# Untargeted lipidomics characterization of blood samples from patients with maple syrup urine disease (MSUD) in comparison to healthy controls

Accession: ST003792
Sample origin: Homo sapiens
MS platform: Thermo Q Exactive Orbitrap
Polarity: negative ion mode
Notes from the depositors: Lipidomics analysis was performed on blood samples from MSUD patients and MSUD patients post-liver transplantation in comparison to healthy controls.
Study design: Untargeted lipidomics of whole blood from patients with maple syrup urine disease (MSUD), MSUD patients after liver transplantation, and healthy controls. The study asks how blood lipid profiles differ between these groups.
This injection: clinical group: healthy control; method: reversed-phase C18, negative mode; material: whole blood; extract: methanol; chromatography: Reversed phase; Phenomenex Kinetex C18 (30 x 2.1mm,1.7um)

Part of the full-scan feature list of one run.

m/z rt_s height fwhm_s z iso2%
634.793 116 2.8e4 11 - -
736.363 116 2.7e4 3 - -
808.456 117 1.7e5 2 1 -
503.759 117 1.1e5 4 2 -
1008.524 117 8.2e4 4 1 27
403.195 117 5.8e4 5 - -
664.348 117 4.4e4 4 - -
309.244 117 3.0e4 4 - -
721.839 117 3.0e4 8 - -
1091.605 117 2.3e4 5 - -
142.924 117 1.9e4 42 - -
331.265 117 1.8e4 58 - -
332.174 117 1.7e4 7 - -
223.134 117 1.5e4 5 - -
412.286 117 2.8e5 2 1 8
379.254 117 2.0e5 3 - -
588.276 117 4.6e4 15 - -
574.279 117 3.0e4 16 - -
515.681 117 2.9e4 2 - -
648.388 117 2.5e4 5 - -
676.348 117 2.1e4 4 - -
440.346 117 1.8e4 3 - -
239.096 117 1.5e4 16 - -
597.305 118 2.0e5 5 1 -
337.206 118 1.8e5 3 1 -
751.434 118 1.5e5 3 1 -
485.385 118 1.1e5 3 1 -
636.389 118 7.0e4 3 - -
941.456 118 6.4e4 3 1 -
462.270 118 5.5e4 2 - -
468.273 118 4.7e4 3 - -
606.341 118 3.7e4 6 - -
664.383 118 3.0e4 2 - -
887.426 118 2.5e4 2 - -
495.369 118 1.9e4 3 - -
482.349 119 2.8e5 3 1 -
592.326 119 1.0e5 3 1 -
429.286 119 7.0e4 6 1 -
483.273 119 5.2e4 3 - -
762.420 119 5.1e4 3 - -
373.275 119 5.0e4 4 - -
536.300 119 4.1e4 2 - -
422.328 119 3.3e4 2 - -
480.273 119 1.8e5 5 1 -
283.228 119 1.2e5 3 - -
251.202 119 1.1e5 6 - -
652.347 119 9.4e4 4 1 -
904.556 119 7.6e4 11 - -
579.331 119 7.5e4 2 - -
594.378 119 4.8e4 2 - -
1039.568 119 4.1e4 2 - -
662.369 119 4.0e4 3 - -
392.289 119 3.9e4 10 - -
660.389 119 3.4e4 4 - -
732.446 119 2.5e4 4 - -
760.405 119 2.4e4 7 - -
566.784 119 2.1e4 5 - -
469.354 119 2.0e4 5 - -
870.514 119 1.7e4 7 - -
171.065 119 1.6e4 5 - -
626.347 120 2.9e5 4 1 -
358.242 120 2.3e5 6 1 -
494.289 120 2.0e5 3 1 -
517.390 120 1.1e5 3 1 -
307.195 120 8.9e4 4 - -
285.244 120 8.0e4 4 - -
678.363 120 6.4e4 4 - -
602.795 120 5.7e4 16 - -
347.226 120 5.1e4 2 - -
658.337 120 2.9e4 2 - -
596.273 120 2.8e4 15 - -
129.018 120 1.7e4 18 - -
725.842 120 1.5e4 4 - -
325.275 120 3.1e5 3 1 -
478.295 120 2.2e5 4 1 -
646.337 120 6.9e4 4 - -
507.369 120 5.3e4 14 - -
408.252 120 4.1e4 4 - -
803.493 120 2.8e4 9 - -
544.267 120 2.7e4 7 - -
159.978 120 2.3e4 22 - -
131.070 120 1.7e4 96 - -
594.342 121 1.6e5 3 - -
381.232 121 1.6e5 4 - -
528.309 121 8.2e4 4 - -
626.795 121 7.2e4 10 2 -
136.057 121 6.7e4 4 - -
421.203 121 6.6e4 4 - -
466.294 121 6.0e4 6 - -
911.445 121 4.6e4 5 - -
635.800 121 4.0e4 9 - -
632.357 121 3.7e4 5 - -
159.029 121 3.4e4 109 - -
906.569 121 2.9e4 13 - -
267.233 121 2.7e4 22 - -
373.045 121 1.9e4 4 - -
241.144 121 1.7e4 8 - -
564.331 122 2.0e5 3 1 -
660.350 122 1.4e5 3 - -
593.288 122 1.2e5 6 2 -
509.289 122 1.0e5 4 - -
323.259 122 8.4e4 4 - -
697.357 122 7.6e4 4 - -
591.297 122 6.8e4 8 2 -
1149.607 122 5.5e4 8 1 -
1107.599 122 5.3e4 6 1 -
1151.623 122 5.1e4 7 1 -
690.363 122 5.0e4 4 - -
580.328 122 4.9e4 6 - -
555.427 122 2.4e4 5 - -
273.135 122 2.3e4 17 - -
618.798 122 2.4e5 4 2 -
438.263 122 2.2e5 3 1 -
414.302 122 2.0e5 3 - -
510.283 122 1.5e5 4 - -
925.462 122 1.3e5 3 1 -
509.385 122 1.3e5 8 1 -
506.288 122 1.2e5 3 - -
166.039 122 8.3e4 3 - -
425.258 122 7.1e4 4 - -
451.343 122 6.7e4 15 1 -
1019.611 122 6.6e4 3 - -
167.037 122 6.5e4 3 - -
548.300 122 5.4e4 3 - -
620.323 122 5.0e4 4 - -
461.328 122 4.6e4 24 - -
572.336 122 3.9e4 3 - -
150.008 122 3.6e4 3 - -
515.374 122 3.4e4 5 - -
397.253 122 3.4e4 4 - -
1179.575 122 3.4e4 9 1 -
588.778 122 3.2e4 16 - -
159.102 122 2.5e4 66 - -
688.383 122 2.3e4 5 - -
435.252 123 3.0e5 4 1 -
1109.610 123 2.7e5 7 1 51
598.290 123 2.1e5 7 2 -
1163.581 123 1.9e5 4 1 49
594.295 123 1.6e5 9 2 -
603.301 123 1.3e5 14 2 -
507.273 123 1.2e5 4 - -
520.304 123 1.1e5 3 - -
676.420 123 1.1e5 4 - -
313.239 123 9.8e4 5 - -
602.294 123 8.6e4 17 - -
417.301 123 7.5e4 4 - -
411.312 123 4.2e4 3 - -
367.232 123 4.2e4 5 - -
566.282 123 4.1e4 15 - -
690.399 123 3.2e4 6 - -
156.980 123 3.1e4 20 - -
425.327 123 3.1e4 9 - -
1157.610 123 3.1e4 4 - -
182.988 123 2.4e4 54 - -
597.282 124 1.6e5 13 2 -
441.279 124 1.5e5 5 1 -
576.331 124 9.7e4 3 - -
239.201 124 9.1e4 8 - -
606.287 124 7.0e4 11 2 -
611.298 124 6.9e4 20 2 -
558.284 124 5.6e4 16 - -
299.202 124 5.5e4 4 - -
385.252 124 5.2e4 3 - -
806.410 124 5.2e4 3 - -
485.267 124 4.6e4 4 - -
405.301 124 3.9e4 6 - -
678.399 124 3.2e4 6 - -
704.379 124 3.1e4 6 - -
553.275 124 2.9e4 9 - -
1153.635 124 2.8e4 6 - -
1181.588 124 2.3e4 8 - -
605.783 124 2.2e4 4 - -
150.001 124 2.2e4 53 - -
1189.596 124 2.1e4 3 - -
566.347 124 1.8e5 3 1 -
680.379 124 1.6e5 3 - -
628.362 124 1.0e5 8 - -
953.493 124 7.6e4 3 - -
692.415 124 7.5e4 3 - -
305.249 124 6.7e4 11 - -
339.290 124 5.3e4 7 - -
780.428 124 5.1e4 5 - -
465.284 124 4.1e4 3 - -
438.331 124 3.3e4 17 - -
205.159 125 2.0e5 5 - -
384.258 125 9.1e4 8 - -
535.400 125 8.7e4 21 1 -
648.353 125 6.8e4 6 - -
561.290 125 6.2e4 6 2 -
306.077 125 4.6e4 20 - -
575.287 125 3.7e4 15 - -
452.746 125 2.8e4 3 - -
588.297 125 2.8e4 4 - -
255.219 125 2.7e4 20 - -
394.273 125 2.7e4 3 - -
415.322 126 1.7e5 3 - -
391.286 126 1.3e5 10 - -
395.257 126 1.1e5 3 - -
443.317 126 9.3e4 8 - -
393.241 126 7.4e4 3 - -
